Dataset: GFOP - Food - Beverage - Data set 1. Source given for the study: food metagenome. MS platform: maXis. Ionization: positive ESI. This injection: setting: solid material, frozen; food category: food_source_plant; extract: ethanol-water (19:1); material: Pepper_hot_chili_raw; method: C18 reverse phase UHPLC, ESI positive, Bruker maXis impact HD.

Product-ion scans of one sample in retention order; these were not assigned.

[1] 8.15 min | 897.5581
87.045 | 2.0
89.060 | 7.4
131.070 | 1.9
133.085 | 22.0
155.069 | 2.1
175.095 | 1.9
177.111 | 10.0
221.138 | 2.5
243.122 | 1.7
265.251 | 2.1
283.173 | 1.7
287.148 | 2.1
309.278 | 100.0
310.281 | 22.7
311.284 | 3.0
331.173 | 2.3
353.303 | 1.6
375.199 | 2.5
419.226 | 2.4
463.252 | 2.6
481.259 | 1.9
525.288 | 2.4
569.311 | 2.3
613.341 | 1.6
894.528 | 7.2
895.031 | 8.9
895.534 | 5.0
896.039 | 2.4

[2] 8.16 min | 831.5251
87.045 | 2.1
89.060 | 8.9
131.070 | 1.5
133.086 | 20.6
134.090 | 1.6
137.059 | 1.7
155.070 | 2.5
175.096 | 1.9
177.111 | 8.3
221.137 | 1.6
243.121 | 1.5
265.253 | 2.4
283.174 | 1.6
287.148 | 2.6
309.278 | 100.0
310.281 | 22.4
311.285 | 2.7
331.175 | 2.8
375.202 | 2.5
419.227 | 2.5
463.254 | 1.7
481.262 | 1.8
525.286 | 2.4
569.315 | 1.5
828.490 | 9.1
828.992 | 8.9
829.494 | 4.5
829.996 | 1.9

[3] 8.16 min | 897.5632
87.044 | 1.8
89.060 | 7.0
131.070 | 1.8
133.086 | 21.4
134.089 | 2.2
155.069 | 1.9
177.112 | 8.9
221.137 | 2.5
243.123 | 1.8
265.252 | 1.9
283.175 | 1.8
287.148 | 2.0
309.278 | 100.0
310.281 | 23.6
311.285 | 2.9
327.200 | 1.7
331.174 | 2.0
375.201 | 2.3
419.228 | 2.4
463.252 | 1.9
481.262 | 2.1
507.279 | 1.7
525.286 | 2.4
569.313 | 2.2
894.529 | 7.6
895.033 | 8.6
895.535 | 5.7
896.038 | 2.3

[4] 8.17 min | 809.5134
87.045 | 1.6
89.060 | 7.8
111.044 | 1.7
133.086 | 20.0
134.087 | 1.4
137.060 | 1.4
155.070 | 2.0
175.096 | 1.7
177.112 | 8.5
199.097 | 1.7
221.139 | 1.7
239.149 | 1.4
243.122 | 1.5
265.252 | 2.6
287.148 | 2.7
309.278 | 100.0
310.282 | 23.1
311.285 | 2.9
331.174 | 3.2
375.202 | 2.6
419.226 | 2.3
463.250 | 1.6
481.260 | 1.7
525.286 | 1.8
806.476 | 9.0
806.978 | 8.6
807.478 | 4.5
807.982 | 2.1

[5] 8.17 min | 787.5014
87.044 | 1.7
89.060 | 8.7
111.044 | 2.0
131.070 | 1.5
133.086 | 20.2
137.061 | 1.8
155.070 | 2.5
175.095 | 1.6
177.112 | 8.5
184.074 | 4.0
199.097 | 1.8
221.137 | 1.9
243.122 | 2.2
265.252 | 2.6
283.174 | 1.5
287.148 | 2.8
309.278 | 100.0
310.282 | 22.6
311.285 | 3.0
331.174 | 3.0
375.200 | 3.4
419.226 | 2.2
463.253 | 1.5
481.264 | 1.8
784.465 | 9.9
784.965 | 9.4
785.464 | 4.5
785.967 | 2.5

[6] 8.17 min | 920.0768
89.060 | 7.0
131.070 | 1.9
133.086 | 20.3
155.070 | 1.8
175.096 | 1.8
177.112 | 8.7
221.138 | 1.9
265.252 | 1.6
287.148 | 1.7
309.278 | 100.0
310.282 | 21.0
311.284 | 3.1
331.175 | 2.5
353.303 | 1.7
371.227 | 1.6
375.201 | 2.4
419.227 | 2.4
437.234 | 1.8
463.255 | 2.1
481.260 | 2.1
507.279 | 1.8
525.286 | 1.9
569.314 | 2.1
613.341 | 1.6
916.542 | 6.4
917.046 | 7.9
917.550 | 5.7
918.052 | 2.8

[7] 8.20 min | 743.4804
87.045 | 2.1
89.060 | 7.7
111.045 | 1.6
113.060 | 1.8
121.101 | 1.7
131.071 | 1.9
133.086 | 17.9
137.059 | 2.1
155.070 | 2.1
177.112 | 7.3
184.074 | 4.9
199.096 | 1.8
239.151 | 1.6
243.124 | 2.6
247.244 | 1.6
265.253 | 3.2
287.149 | 3.5
309.280 | 100.0
310.284 | 22.5
311.286 | 3.4
331.177 | 3.4
375.202 | 3.1
419.229 | 2.0
599.504 | 2.7
600.508 | 2.1
740.442 | 10.4
740.944 | 9.3
741.445 | 5.1

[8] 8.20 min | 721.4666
87.046 | 1.5
89.061 | 6.2
131.069 | 1.6
133.086 | 18.5
134.090 | 1.5
135.116 | 1.5
137.059 | 2.4
155.072 | 3.1
175.098 | 1.4
177.112 | 6.1
195.124 | 1.3
199.098 | 2.2
221.137 | 1.3
243.121 | 2.8
265.253 | 3.5
283.263 | 1.2
287.149 | 4.0
309.280 | 100.0
310.283 | 22.8
311.289 | 2.9
331.174 | 3.8
375.201 | 2.3
419.227 | 1.7
437.239 | 1.2
718.429 | 10.2
718.927 | 7.6
719.428 | 3.4
719.934 | 1.4

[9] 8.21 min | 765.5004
87.045 | 1.7
89.061 | 8.8
111.046 | 1.5
131.072 | 1.5
133.088 | 18.0
134.092 | 1.5
135.118 | 1.5
137.061 | 1.9
155.072 | 2.5
177.114 | 7.6
184.076 | 2.6
199.099 | 1.6
243.126 | 2.2
265.256 | 3.2
283.180 | 1.3
287.152 | 2.4
309.283 | 100.0
310.286 | 22.4
311.289 | 2.8
331.180 | 3.0
375.207 | 3.0
419.231 | 1.8
463.258 | 1.3
481.269 | 1.3
762.463 | 10.6
762.964 | 8.6
763.464 | 4.1
763.968 | 1.7

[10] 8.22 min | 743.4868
87.045 | 1.4
89.061 | 7.3
111.046 | 1.4
121.102 | 1.6
131.072 | 1.4
133.087 | 16.0
134.092 | 1.4
135.120 | 1.5
137.061 | 1.6
155.071 | 2.9
177.114 | 6.8
184.076 | 3.7
199.098 | 1.5
243.127 | 1.8
265.255 | 3.4
283.179 | 1.5
287.153 | 2.4
309.283 | 100.0
310.286 | 22.3
311.291 | 3.3
331.179 | 3.2
375.207 | 3.1
419.232 | 1.8
599.510 | 3.8
740.449 | 10.8
740.950 | 9.7
741.450 | 4.1
741.952 | 1.5

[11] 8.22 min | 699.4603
87.045 | 1.6
89.062 | 7.6
95.087 | 1.5
111.046 | 2.0
113.062 | 1.7
121.102 | 1.8
133.087 | 16.7
134.091 | 1.5
135.117 | 2.4
137.062 | 2.4
155.071 | 3.1
175.099 | 2.0
177.114 | 6.1
195.125 | 1.6
243.124 | 2.5
247.245 | 1.9
265.256 | 4.2
287.154 | 3.9
309.216 | 1.6
309.282 | 100.0
310.286 | 25.0
311.293 | 2.5
331.181 | 3.8
375.207 | 2.5
419.232 | 1.9
696.419 | 12.8
696.925 | 7.8
697.423 | 5.1

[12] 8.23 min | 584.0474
83.087 | 1.9
87.045 | 1.8
89.061 | 8.4
95.088 | 1.7
107.088 | 1.5
109.101 | 2.5
111.044 | 1.9
121.102 | 1.6
123.118 | 1.5
131.069 | 1.4
133.087 | 22.1
134.092 | 2.5
135.119 | 4.3
137.061 | 2.7
149.135 | 2.3
155.073 | 2.6
175.099 | 2.0
177.115 | 7.1
195.126 | 1.3
199.099 | 2.5
247.243 | 2.3
265.257 | 2.3
309.283 | 100.0
310.285 | 23.3
311.289 | 3.3
331.180 | 1.7
371.232 | 1.3
481.269 | 1.6

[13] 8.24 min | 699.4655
89.062 | 6.7
95.052 | 1.5
95.088 | 1.6
109.103 | 1.9
111.046 | 2.5
121.104 | 2.1
131.072 | 1.5
133.089 | 14.7
134.092 | 1.2
135.119 | 1.8
155.072 | 2.5
177.116 | 5.2
199.100 | 1.8
221.145 | 1.4
243.127 | 3.0
247.247 | 2.6
265.258 | 3.9
287.154 | 3.6
309.286 | 100.0
310.290 | 21.6
311.292 | 3.1
331.181 | 3.1
375.208 | 3.0
419.236 | 1.3
696.429 | 9.4
696.932 | 8.1
697.437 | 3.7
697.935 | 2.2

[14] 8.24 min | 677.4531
87.046 | 2.0
89.063 | 8.0
95.052 | 1.5
99.045 | 1.7
121.105 | 1.3
133.088 | 15.0
135.119 | 2.4
137.064 | 2.2
155.074 | 2.7
175.102 | 1.4
177.116 | 5.6
184.076 | 2.5
199.099 | 3.3
239.153 | 1.3
243.130 | 1.4
247.247 | 1.8
265.259 | 5.1
283.180 | 1.2
287.155 | 3.3
309.286 | 100.0
310.289 | 22.7
311.294 | 3.1
331.184 | 3.1
375.210 | 2.5
674.411 | 13.4
674.919 | 7.1
675.413 | 4.7
675.921 | 2.1

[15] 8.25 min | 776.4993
87.047 | 1.4
89.062 | 4.1
133.089 | 12.2
135.120 | 1.5
137.062 | 1.6
155.072 | 1.5
177.116 | 4.5
184.077 | 28.9
199.101 | 1.5
217.109 | 1.5
261.137 | 2.1
265.258 | 3.5
287.157 | 1.8
305.163 | 2.6
309.286 | 100.0
310.289 | 22.0
311.293 | 3.2
331.182 | 2.1
349.192 | 1.8
375.209 | 1.5
393.218 | 2.6
419.234 | 1.5
437.245 | 3.4
481.271 | 2.6
525.297 | 2.0
613.442 | 1.5
773.459 | 1.9
773.967 | 1.6

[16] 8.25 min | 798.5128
89.062 | 5.2
133.088 | 12.8
155.073 | 1.8
177.116 | 5.7
184.076 | 4.8
199.101 | 1.4
217.110 | 1.7
247.247 | 1.4
261.137 | 2.1
265.258 | 3.0
287.154 | 2.5
305.163 | 2.6
309.285 | 100.0
310.289 | 23.8
311.292 | 3.9
349.189 | 2.2
375.210 | 1.4
393.221 | 2.2
419.237 | 1.8
437.243 | 2.9
481.272 | 4.0
525.298 | 1.7
569.328 | 1.4
701.495 | 1.6
745.526 | 1.3
765.982 | 1.3
795.480 | 2.6
795.978 | 2.2

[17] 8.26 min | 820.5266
87.047 | 1.7
89.062 | 5.2
133.089 | 14.7
177.115 | 5.7
243.126 | 2.3
261.138 | 2.0
265.259 | 2.1
287.156 | 2.9
305.164 | 1.8
309.286 | 100.0
310.289 | 22.3
311.292 | 2.9
331.183 | 2.2
349.192 | 2.7
375.208 | 1.5
393.219 | 2.0
419.236 | 1.5
437.244 | 3.9
481.273 | 2.7
525.303 | 1.9
663.351 | 1.5
701.497 | 1.8
745.525 | 1.8
787.491 | 2.1
787.992 | 2.0
817.497 | 3.0
817.995 | 3.9
818.494 | 2.5

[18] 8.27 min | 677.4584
87.047 | 3.0
89.063 | 9.1
95.052 | 1.7
109.105 | 2.1
111.047 | 2.7
121.103 | 1.7
131.074 | 1.8
133.090 | 15.7
134.095 | 1.8
135.121 | 2.1
137.062 | 2.2
149.136 | 2.3
155.074 | 2.1
177.117 | 5.5
184.079 | 9.4
199.101 | 2.5
243.131 | 3.9
247.250 | 2.7
265.260 | 4.7
287.158 | 3.0
309.288 | 100.0
310.291 | 26.6
311.296 | 3.5
331.185 | 3.5
375.213 | 2.9
674.421 | 12.8
674.921 | 11.0
675.422 | 4.7

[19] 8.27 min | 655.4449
89.061 | 5.5
95.053 | 2.1
95.090 | 1.8
111.048 | 2.8
121.105 | 3.0
133.090 | 15.2
134.095 | 1.5
135.120 | 1.6
155.076 | 5.0
177.117 | 4.9
199.101 | 2.6
239.154 | 1.9
243.130 | 5.1
247.252 | 2.1
265.258 | 6.3
287.155 | 2.5
297.288 | 3.6
309.288 | 100.0
310.291 | 25.2
311.298 | 2.5
331.182 | 3.4
375.214 | 2.5
419.240 | 1.6
437.249 | 1.6
652.405 | 17.7
652.904 | 8.8
653.415 | 4.9
653.914 | 2.5

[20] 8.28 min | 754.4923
89.062 | 4.3
111.046 | 1.7
121.105 | 1.8
133.090 | 9.1
146.986 | 2.5
177.118 | 3.6
184.079 | 51.7
185.082 | 1.6
243.129 | 1.4
247.251 | 2.1
261.139 | 1.7
265.260 | 3.7
287.156 | 2.4
305.167 | 1.7
309.288 | 100.0
310.291 | 21.6
311.294 | 3.1
331.183 | 2.1
349.193 | 2.2
393.220 | 2.3
437.250 | 2.6
481.277 | 2.5
657.470 | 1.5
721.461 | 1.5
721.950 | 1.8
751.457 | 2.1
751.960 | 2.1
752.545 | 1.8

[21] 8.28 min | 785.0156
87.048 | 1.7
89.063 | 4.8
131.074 | 1.4
133.090 | 13.5
137.063 | 1.3
155.076 | 1.4
175.102 | 1.4
177.117 | 5.2
184.079 | 27.2
185.082 | 2.8
199.102 | 1.8
221.144 | 1.2
243.129 | 2.0
247.250 | 1.1
265.261 | 2.2
287.158 | 2.4
309.288 | 100.0
310.291 | 22.2
311.293 | 2.3
331.185 | 2.0
375.214 | 1.9
419.241 | 1.2
437.249 | 1.4
463.269 | 1.3
481.279 | 1.3
525.298 | 1.4
701.502 | 1.2
782.594 | 2.1

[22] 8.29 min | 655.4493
87.048 | 2.5
89.063 | 6.8
95.053 | 2.2
95.090 | 2.5
97.104 | 2.1
109.106 | 3.0
121.107 | 3.4
131.074 | 2.0
133.091 | 15.8
135.122 | 2.2
137.066 | 3.0
155.076 | 3.4
177.118 | 3.8
199.103 | 3.8
239.158 | 2.0
243.133 | 3.5
247.251 | 2.0
265.263 | 3.3
287.161 | 3.2
297.288 | 2.3
307.276 | 4.5
309.290 | 100.0
310.293 | 24.8
311.295 | 3.3
331.187 | 3.3
652.409 | 15.0
652.913 | 11.6
653.420 | 6.4

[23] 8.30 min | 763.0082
87.048 | 2.0
89.064 | 5.7
131.076 | 1.3
133.091 | 14.4
135.121 | 1.5
137.065 | 1.4
155.076 | 1.6
175.103 | 1.2
177.118 | 4.8
184.080 | 11.4
185.083 | 2.0
221.145 | 1.5
243.132 | 2.6
265.261 | 2.7
287.160 | 1.8
305.169 | 1.2
309.290 | 100.0
310.294 | 21.9
311.298 | 2.7
331.187 | 1.5
349.196 | 1.2
375.213 | 1.7
419.243 | 1.2
437.256 | 1.3
481.281 | 1.9
745.535 | 1.5
759.514 | 4.5
760.522 | 2.9

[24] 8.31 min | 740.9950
87.048 | 1.9
89.064 | 6.1
111.049 | 1.5
133.090 | 12.2
155.075 | 1.7
177.118 | 5.7
184.081 | 4.4
199.103 | 1.6
239.157 | 1.2
243.132 | 1.4
247.251 | 1.6
265.262 | 2.9
287.159 | 1.8
297.291 | 1.3
306.291 | 1.7
309.290 | 100.0
310.293 | 21.9
311.297 | 3.2
331.185 | 1.8
349.196 | 1.7
375.215 | 1.8
393.225 | 1.3
437.250 | 1.7
481.280 | 1.4
525.309 | 1.3
599.526 | 6.9
600.529 | 3.3
701.511 | 1.7

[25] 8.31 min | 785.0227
87.048 | 1.2
89.063 | 4.3
111.048 | 1.3
125.003 | 1.6
133.090 | 11.2
137.065 | 1.1
155.075 | 1.5
177.119 | 4.1
184.080 | 100.0
185.084 | 9.0
199.104 | 2.0
243.133 | 1.8
265.262 | 1.8
287.156 | 1.6
309.290 | 84.0
310.294 | 17.2
311.297 | 2.5
331.189 | 1.7
349.196 | 1.4
393.223 | 2.2
437.252 | 1.6
481.283 | 1.8
525.307 | 1.2
781.503 | 1.8
781.584 | 1.2
782.007 | 1.8
782.510 | 1.4
782.598 | 11.1

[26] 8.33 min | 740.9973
89.063 | 4.9
111.048 | 1.4
121.106 | 2.1
133.091 | 12.8
135.121 | 1.9
155.078 | 2.3
177.120 | 4.5
184.081 | 8.3
247.251 | 1.4
263.246 | 1.4
265.263 | 2.9
287.159 | 2.1
297.293 | 2.0
304.274 | 1.7
306.290 | 2.4
309.292 | 100.0
310.295 | 20.1
311.299 | 3.0
331.188 | 2.0
393.223 | 1.7
437.256 | 2.0
481.280 | 2.7
599.526 | 12.5
600.532 | 4.8
701.515 | 1.9
737.476 | 3.0
737.980 | 2.3
738.471 | 1.5

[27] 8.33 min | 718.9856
87.048 | 2.0
89.064 | 5.9
95.090 | 3.7
109.106 | 2.3
111.047 | 1.8
121.106 | 1.9
133.091 | 12.5
135.121 | 1.8
177.119 | 5.2
239.246 | 2.7
247.254 | 2.5
265.265 | 2.8
283.189 | 1.8
287.158 | 2.2
306.291 | 3.1
309.292 | 100.0
310.294 | 19.2
311.299 | 2.4
313.288 | 2.1
331.190 | 2.6
349.197 | 2.0
393.227 | 1.8
481.283 | 1.9
575.528 | 54.0
576.531 | 23.9
577.532 | 5.6
715.489 | 9.0
716.497 | 7.4

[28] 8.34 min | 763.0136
87.047 | 2.1
89.064 | 4.7
133.091 | 15.4
155.079 | 2.0
177.119 | 4.7
184.081 | 36.4
185.084 | 6.8
243.132 | 2.2
265.264 | 2.8
283.184 | 2.5
287.162 | 2.3
297.293 | 4.6
305.175 | 2.1
309.292 | 100.0
310.295 | 20.8
311.301 | 3.9
331.191 | 2.1
349.196 | 2.4
353.322 | 2.0
375.217 | 2.1
393.228 | 2.2
437.258 | 2.4
481.280 | 2.3
759.515 | 5.9
759.602 | 3.5
759.996 | 5.1
760.519 | 7.0
760.613 | 2.0

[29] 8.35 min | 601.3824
81.075 | 0.6
87.047 | 0.7
89.064 | 1.5
95.090 | 1.8
99.049 | 1.3
109.106 | 1.1
111.048 | 0.8
133.090 | 1.3
135.123 | 1.1
137.137 | 0.6
144.084 | 0.8
149.139 | 0.8
177.120 | 0.6
245.236 | 0.8
263.248 | 1.0
307.276 | 17.1
308.278 | 4.3
309.290 | 3.8
310.295 | 0.8
349.200 | 0.9
393.225 | 0.7
437.253 | 0.7
481.280 | 0.7
523.294 | 0.7
598.370 | 2.1
598.874 | 1.8
599.378 | 0.6
601.381 | 100.0

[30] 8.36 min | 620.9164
89.063 | 5.2
133.092 | 9.3
289.953 | 3.6
291.948 | 4.1
307.275 | 44.2
308.280 | 13.7
309.290 | 27.5
310.297 | 5.2
331.968 | 10.1
333.961 | 3.7
351.970 | 4.8
353.963 | 7.5
373.979 | 4.2
393.221 | 4.3
393.987 | 16.0
412.001 | 4.0
413.993 | 13.6
415.987 | 12.9
456.006 | 18.1
458.002 | 6.6
476.014 | 23.4
478.007 | 35.2
479.000 | 4.2
523.291 | 3.5
540.027 | 100.0
541.034 | 6.8
558.042 | 31.7
559.040 | 4.9

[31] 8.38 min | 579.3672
81.074 | 1.0
89.063 | 1.9
95.090 | 1.7
99.050 | 1.0
107.091 | 0.9
109.105 | 1.4
111.049 | 0.7
121.107 | 0.7
123.123 | 0.8
133.092 | 2.2
135.122 | 0.8
151.154 | 0.7
161.139 | 0.7
177.120 | 0.7
263.247 | 1.3
307.275 | 19.9
308.278 | 3.9
309.288 | 1.6
347.183 | 0.8
349.196 | 0.7
393.226 | 1.3
435.242 | 0.9
479.267 | 0.7
565.310 | 1.0
576.358 | 3.0
576.856 | 1.9
577.360 | 1.5
579.366 | 100.0

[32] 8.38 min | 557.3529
81.074 | 1.0
89.064 | 1.3
95.089 | 1.5
99.048 | 1.3
109.107 | 1.8
111.049 | 0.8
119.091 | 0.7
121.106 | 1.0
123.122 | 1.1
133.091 | 1.1
137.138 | 1.1
175.157 | 0.7
177.118 | 1.0
245.236 | 0.7
263.247 | 1.6
307.276 | 15.5
308.279 | 4.0
309.292 | 1.3
349.195 | 0.8
393.229 | 0.8
435.238 | 0.7
479.266 | 0.9
521.283 | 0.9
554.345 | 2.8
554.394 | 0.9
554.847 | 1.6
555.346 | 0.8
557.352 | 100.0

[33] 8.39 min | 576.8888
81.074 | 5.4
89.063 | 7.6
93.074 | 4.5
95.090 | 10.6
109.104 | 7.5
121.108 | 3.9
133.091 | 10.5
137.136 | 6.2
151.150 | 3.9
155.077 | 4.2
217.118 | 6.1
245.236 | 6.3
263.252 | 9.2
307.275 | 100.0
308.280 | 24.8
309.288 | 12.7
347.187 | 3.9
349.197 | 5.9
375.216 | 6.0
435.239 | 5.6
479.266 | 4.0
481.282 | 4.1
502.348 | 6.9
523.294 | 5.3
565.317 | 4.4

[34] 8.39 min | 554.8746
81.074 | 5.6
89.065 | 8.0
95.089 | 10.6
97.106 | 3.8
99.049 | 8.4
109.107 | 8.9
121.109 | 5.2
123.121 | 3.4
133.093 | 10.9
135.122 | 3.6
147.121 | 4.1
155.074 | 4.2
161.139 | 4.8
163.156 | 3.4
177.118 | 4.5
189.174 | 3.7
245.235 | 8.4
263.249 | 5.3
307.276 | 100.0
308.279 | 20.7
309.292 | 7.7
331.189 | 3.6
391.207 | 4.5
435.236 | 5.1
479.277 | 3.5
521.282 | 5.4

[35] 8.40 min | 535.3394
81.073 | 1.9
89.064 | 1.9
95.090 | 3.0
99.046 | 0.9
107.090 | 0.8
109.106 | 2.6
111.048 | 0.8
121.107 | 1.1
123.122 | 2.0
133.092 | 2.8
147.123 | 1.2
163.157 | 1.0
175.154 | 0.8
177.120 | 0.8
184.080 | 0.8
199.103 | 0.7
245.237 | 0.9
263.246 | 2.0
307.276 | 18.2
308.279 | 5.3
309.289 | 1.8
347.183 | 0.7
393.222 | 1.0
521.279 | 1.4
532.329 | 3.1
532.829 | 2.5
533.333 | 1.5
535.339 | 100.0

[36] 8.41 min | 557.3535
81.074 | 2.4
89.063 | 2.7
93.075 | 1.2
95.091 | 2.4
107.091 | 1.3
109.107 | 1.9
121.105 | 1.2
123.123 | 1.5
133.094 | 2.9
163.158 | 1.4
245.235 | 1.3
263.249 | 1.6
289.263 | 1.1
307.275 | 26.4
308.279 | 4.8
309.290 | 2.1
554.345 | 3.8
554.391 | 1.9
554.851 | 3.2
554.890 | 2.0
557.353 | 100.0

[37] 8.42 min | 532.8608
81.073 | 6.3
89.065 | 10.3
95.090 | 16.7
99.047 | 8.2
109.105 | 17.5
121.110 | 5.1
123.121 | 6.6
133.093 | 16.3
137.138 | 7.3
147.121 | 4.4
149.143 | 5.3
161.070 | 4.5
161.140 | 5.9
175.156 | 4.9
184.080 | 10.8
245.235 | 9.6
246.244 | 4.7
263.246 | 13.5
307.276 | 100.0
308.280 | 30.0
309.292 | 7.3
337.217 | 12.0
349.205 | 5.9
435.236 | 5.4
437.249 | 4.5
502.348 | 8.4

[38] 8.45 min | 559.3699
81.073 | 2.9
89.060 | 1.3
95.092 | 2.7
109.106 | 2.1
119.089 | 1.5
123.123 | 1.7
133.091 | 4.1
144.084 | 3.0
149.139 | 1.2
151.154 | 1.2
163.155 | 1.3
177.118 | 1.6
245.237 | 1.8
263.245 | 1.2
307.276 | 26.1
308.277 | 6.4
309.295 | 2.7
349.193 | 1.4
393.225 | 1.6
437.261 | 1.2
481.286 | 1.3
502.347 | 1.2
556.363 | 3.3
556.865 | 1.5
557.353 | 30.1
557.856 | 15.4
559.370 | 100.0

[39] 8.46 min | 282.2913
60.050 | 1.4
69.073 | 3.0
83.089 | 3.4
85.105 | 1.3
97.106 | 8.6
100.116 | 1.1
111.121 | 2.5
114.133 | 2.2
128.114 | 1.0
128.148 | 3.7
142.164 | 5.0
156.182 | 5.9
170.176 | 1.7
170.197 | 7.4
171.201 | 1.6
184.178 | 1.7
184.214 | 13.8
185.221 | 1.6
198.231 | 6.9
212.211 | 2.5
226.227 | 5.6
240.279 | 100.0
241.283 | 10.5
282.292 | 16.6

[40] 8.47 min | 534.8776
81.074 | 8.4
89.064 | 9.1
95.090 | 13.1
107.089 | 4.0
109.106 | 10.0
123.121 | 4.0
133.091 | 8.5
137.139 | 6.6
144.085 | 5.6
147.123 | 4.4
163.156 | 4.8
177.120 | 8.3
184.084 | 7.8
245.239 | 8.2
263.248 | 6.8
307.277 | 100.0
308.282 | 18.8
309.291 | 9.4
337.220 | 8.1
437.269 | 4.0
481.286 | 4.7
502.345 | 5.6
532.336 | 6.2

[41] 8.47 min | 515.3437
81.075 | 2.5
89.063 | 2.3
95.090 | 7.2
107.091 | 2.5
109.107 | 3.9
121.105 | 1.3
123.120 | 1.9
133.092 | 5.9
135.124 | 1.4
144.084 | 2.6
147.123 | 1.5
161.141 | 1.7
184.083 | 1.6
245.238 | 2.0
263.248 | 3.9
305.171 | 2.2
307.275 | 24.0
308.284 | 4.8
309.290 | 1.5
375.218 | 1.4
393.232 | 3.1
437.253 | 1.2
481.278 | 2.1
512.329 | 3.6
512.835 | 3.6
513.328 | 11.0
513.827 | 5.8
515.341 | 100.0

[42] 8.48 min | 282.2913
60.049 | 2.8
69.073 | 3.0
83.091 | 7.7
97.106 | 6.3
111.120 | 3.1
114.130 | 2.4
128.149 | 3.2
142.166 | 6.1
156.149 | 1.9
156.182 | 7.6
170.158 | 1.3
170.199 | 9.8
184.180 | 2.0
184.214 | 10.6
198.195 | 2.5
198.230 | 5.3
212.211 | 3.6
226.225 | 3.5
240.279 | 100.0
241.283 | 12.6
242.285 | 1.3
282.292 | 19.1

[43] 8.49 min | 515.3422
87.051 | 3.1
89.064 | 4.9
91.057 | 2.6
93.075 | 6.0
95.091 | 7.5
105.074 | 2.4
109.107 | 5.2
121.109 | 2.6
123.120 | 3.9
133.092 | 3.9
135.121 | 2.6
144.085 | 2.4
184.080 | 5.1
263.249 | 5.6
307.276 | 30.8
308.276 | 6.2
309.290 | 4.2
337.219 | 4.4
393.223 | 2.8
512.339 | 2.8
512.828 | 3.9
513.327 | 36.1
513.828 | 25.0
515.341 | 100.0

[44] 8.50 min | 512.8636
81.074 | 11.3
89.059 | 8.0
95.092 | 16.5
99.047 | 8.0
109.106 | 8.9
119.091 | 7.5
123.123 | 7.7
133.091 | 10.1
135.118 | 12.8
144.082 | 7.7
149.137 | 8.9
163.157 | 7.4
184.081 | 7.3
245.237 | 12.5
263.249 | 16.5
307.277 | 100.0
308.279 | 29.4
309.290 | 9.1
510.812 | 8.0

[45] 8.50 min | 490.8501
89.066 | 11.8
93.072 | 8.6
95.090 | 17.8
107.087 | 10.0
109.106 | 15.5
133.087 | 16.9
147.127 | 11.3
161.140 | 9.1
218.103 | 9.2
233.080 | 8.8
307.277 | 100.0
308.284 | 14.7
337.223 | 9.4
488.308 | 12.3

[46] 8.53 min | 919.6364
89.064 | 1.4
133.090 | 4.2
134.092 | 0.6
175.105 | 0.7
177.121 | 1.7
307.276 | 6.7
308.280 | 4.7
309.288 | 2.6
311.307 | 9.3
312.312 | 2.3
351.309 | 0.8
352.311 | 0.6
481.282 | 0.7
525.314 | 1.1
569.351 | 0.9
571.444 | 0.5
575.534 | 1.1
613.368 | 0.7
915.609 | 16.9
916.610 | 18.0
917.609 | 5.9
918.131 | 0.5
919.638 | 100.0

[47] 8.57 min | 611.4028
89.065 | 1.5
99.051 | 0.7
109.110 | 0.6
133.092 | 1.9
144.085 | 1.1
155.080 | 0.8
239.251 | 0.7
283.279 | 43.7
284.282 | 8.6
285.286 | 1.1
309.297 | 2.5
311.310 | 2.8
347.185 | 0.6
391.219 | 0.7
419.252 | 0.6
435.246 | 1.6
437.258 | 0.7
479.282 | 1.0
481.285 | 0.8
523.302 | 0.7
569.340 | 0.9
608.396 | 2.2
608.899 | 0.8
611.403 | 100.0

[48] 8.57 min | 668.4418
89.065 | 2.8
99.050 | 0.8
133.092 | 4.0
135.126 | 0.8
155.080 | 1.8
177.123 | 1.3
247.256 | 0.9
265.267 | 1.2
305.170 | 1.0
309.234 | 0.8
309.296 | 51.6
310.299 | 10.5
311.311 | 3.4
349.201 | 0.8
353.324 | 1.0
393.229 | 0.9
463.278 | 0.9
481.294 | 0.9
525.314 | 1.4
567.338 | 0.9
569.347 | 1.0
611.371 | 1.0
665.437 | 6.7
665.766 | 4.8
665.940 | 1.1
666.102 | 3.4
666.432 | 2.1
668.441 | 100.0

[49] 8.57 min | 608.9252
89.065 | 2.2
99.050 | 2.2
111.049 | 1.8
133.093 | 4.8
155.079 | 3.7
177.123 | 2.6
261.150 | 1.8
283.279 | 100.0
284.282 | 18.4
285.286 | 1.9
305.174 | 1.8
309.295 | 5.7
310.294 | 1.5
311.310 | 4.6
347.190 | 1.5
349.208 | 1.7
391.211 | 2.1
435.243 | 1.8
437.257 | 1.6
463.267 | 1.8
479.274 | 3.2
481.290 | 1.5
606.724 | 4.8
607.055 | 5.6
607.403 | 3.0

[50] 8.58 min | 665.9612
89.065 | 4.0
99.051 | 1.7
111.123 | 1.4
129.060 | 1.5
131.079 | 1.6
133.094 | 5.9
155.079 | 1.4
177.122 | 3.4
261.146 | 1.3
265.269 | 3.3
305.171 | 1.8
309.296 | 100.0
310.300 | 21.5
311.310 | 7.7
312.315 | 2.3
349.204 | 2.6
393.230 | 2.4
437.265 | 2.7
481.290 | 2.3
525.317 | 3.3
569.347 | 2.0
611.355 | 1.6
663.447 | 1.8

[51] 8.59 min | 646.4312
89.067 | 1.3
99.051 | 0.9
109.108 | 0.7
121.107 | 0.7
133.094 | 2.8
149.142 | 0.7
155.079 | 1.2
177.124 | 1.0
265.271 | 0.8
283.281 | 0.8
309.298 | 42.7
310.302 | 9.5
311.312 | 5.0
312.318 | 1.3
393.236 | 1.3
435.244 | 0.8
437.258 | 0.8
481.294 | 1.1
507.306 | 0.8
523.308 | 0.8
525.318 | 1.0
567.329 | 0.9
643.419 | 1.4
643.923 | 1.7
644.429 | 0.8
646.430 | 100.0
